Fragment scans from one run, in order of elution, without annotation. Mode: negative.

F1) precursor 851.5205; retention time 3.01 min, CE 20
```
158.979 5
161.049 44
171.097 5
171.106 7
185.117 6
215.122 9
253.095 23
254.096 6
274.199 6
277.217 100
277.247 6
278.215 27
291.193 84
366.769 5
667.898 6
787.506 6
789.519 6
851.520 11
```

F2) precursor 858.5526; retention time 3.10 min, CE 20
```
279.233 40
347.260 70
348.268 39
365.266 15
824.544 100
825.542 48
826.544 12
827.540 5
```

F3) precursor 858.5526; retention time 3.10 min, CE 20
```
279.234 19
280.241 14
347.258 74
348.264 7
365.276 7
366.274 6
476.276 4
824.540 100
825.549 51
826.564 6
858.541 17
```

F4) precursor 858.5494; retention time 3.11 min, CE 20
```
279.232 37
280.237 12
347.262 42
348.256 13
365.276 11
476.268 12
824.549 100
825.549 43
826.563 13
```

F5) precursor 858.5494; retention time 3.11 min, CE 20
```
140.005 9
279.231 45
280.234 10
347.260 68
348.265 24
365.271 19
366.273 5
476.275 9
824.546 100
824.693 4
825.547 57
826.544 13
858.547 10
```

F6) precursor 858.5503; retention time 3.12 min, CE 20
```
279.232 43
280.238 5
304.266 10
347.261 67
348.261 9
365.271 22
476.279 5
770.479 6
824.539 100
825.546 47
826.556 13
826.605 5
858.555 10
```

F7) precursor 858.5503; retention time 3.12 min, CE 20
```
279.234 38
293.214 5
347.260 61
348.263 18
365.273 19
366.274 6
823.545 5
824.545 100
825.548 68
826.546 12
827.558 7
858.552 7
```

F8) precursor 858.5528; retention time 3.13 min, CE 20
```
279.231 36
280.240 9
347.241 10
347.263 62
348.260 17
365.276 7
366.267 7
476.295 5
545.293 4
824.547 100
825.540 47
826.556 10
858.550 12
```

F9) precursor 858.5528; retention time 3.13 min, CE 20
```
279.234 28
280.172 9
280.225 6
280.240 8
311.184 4
347.262 49
348.370 8
365.262 8
365.282 11
459.276 6
824.549 100
824.875 9
825.557 63
826.565 11
858.542 9
```

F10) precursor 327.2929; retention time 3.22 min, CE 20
```
210.888 6
279.274 13
281.285 100
282.278 20
282.300 13
283.303 5
309.273 17
```

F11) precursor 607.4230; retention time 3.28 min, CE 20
```
123.839 100
173.049 85
210.086 85
347.050 85
347.936 85
415.096 85
418.040 95
```

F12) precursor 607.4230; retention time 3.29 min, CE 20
```
101.025 100
115.086 19
143.819 35
272.995 19
341.779 19
388.184 19
462.555 19
607.420 38
```

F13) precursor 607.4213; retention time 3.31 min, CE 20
```
163.837 94
165.008 100
217.020 94
370.773 94
381.151 94
452.875 94
```

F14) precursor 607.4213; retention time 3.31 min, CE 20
```
101.022 100
146.299 71
213.162 71
222.717 71
282.516 71
309.633 71
```

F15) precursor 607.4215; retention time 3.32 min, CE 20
```
103.071 53
214.048 53
217.776 53
364.408 53
389.125 100
507.610 53
607.416 69
```

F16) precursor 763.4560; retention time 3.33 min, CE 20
```
152.994 8
227.039 6
231.209 19
245.039 4
255.237 7
275.201 38
277.220 98
278.217 14
505.260 100
506.251 46
506.829 5
507.295 6
763.459 75
```

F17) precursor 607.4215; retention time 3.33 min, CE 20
```
130.131 71
178.840 100
220.256 71
284.289 71
486.107 71
492.274 100
```

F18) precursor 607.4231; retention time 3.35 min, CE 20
```
119.030 100
328.886 59
465.918 59
487.508 59
541.756 59
576.544 59
```

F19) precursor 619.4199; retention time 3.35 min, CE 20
```
111.881 28
131.036 33
194.022 28
268.947 28
320.721 28
323.232 28
333.338 28
463.198 28
603.880 28
606.241 28
619.412 100
```

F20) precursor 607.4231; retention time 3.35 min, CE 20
```
134.893 100
201.235 85
262.122 85
296.340 85
356.094 85
476.371 85
498.701 85
```

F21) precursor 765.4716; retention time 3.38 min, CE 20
```
277.219 100
277.295 4
278.213 8
278.230 6
413.136 5
765.473 62
```

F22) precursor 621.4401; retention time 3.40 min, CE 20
```
137.017 17
144.949 13
156.012 12
178.830 15
181.817 17
212.916 12
231.858 19
245.938 12
327.954 12
337.165 14
354.209 24
431.146 12
609.443 17
612.410 13
621.442 100
```

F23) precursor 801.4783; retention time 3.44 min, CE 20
```
164.986 2
208.002 1
225.006 14
227.013 1
241.220 1
263.201 1
302.238 1
330.153 1
347.257 1
348.264 1
366.281 1
420.261 1
523.274 1
559.263 6
600.807 1
762.289 1
801.487 100
```

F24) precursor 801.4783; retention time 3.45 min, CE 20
```
101.027 1
140.015 2
164.986 2
206.990 1
225.003 6
225.016 2
226.012 1
277.213 1
347.243 1
347.263 2
348.262 1
370.690 1
444.432 1
523.243 1
559.241 2
560.253 1
781.224 4
801.479 100
```

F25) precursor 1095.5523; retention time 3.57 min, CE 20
```
100.930 6
100.939 7
158.977 100
159.981 7
160.971 5
```

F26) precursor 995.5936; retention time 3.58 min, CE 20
```
143.037 11
217.068 35
235.076 6
277.217 100
278.233 40
279.228 10
305.086 7
379.122 17
397.115 18
397.140 28
398.155 11
657.369 29
658.375 9
675.376 13
935.559 26
936.590 42
936.655 7
937.565 6
```

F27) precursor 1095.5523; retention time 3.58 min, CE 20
```
100.920 5
156.980 5
158.976 100
```

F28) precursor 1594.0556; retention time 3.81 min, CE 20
```
277.219 43
278.223 5
513.307 10
514.309 4
773.519 19
774.530 5
819.529 100
820.528 44
821.531 6
1548.058 5
```

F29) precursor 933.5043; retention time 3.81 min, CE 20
```
100.936 26
105.090 10
158.963 100
158.977 70
255.237 24
314.142 11
535.300 10
619.397 14
665.478 12
692.553 10
765.460 10
846.103 10
899.519 11
```

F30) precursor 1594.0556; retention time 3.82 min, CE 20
```
277.218 41
278.222 4
513.309 13
773.527 16
774.536 7
819.527 100
820.529 35
```

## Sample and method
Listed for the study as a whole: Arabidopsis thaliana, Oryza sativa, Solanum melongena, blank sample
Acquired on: Waters XEVO-G2QTOF
Title: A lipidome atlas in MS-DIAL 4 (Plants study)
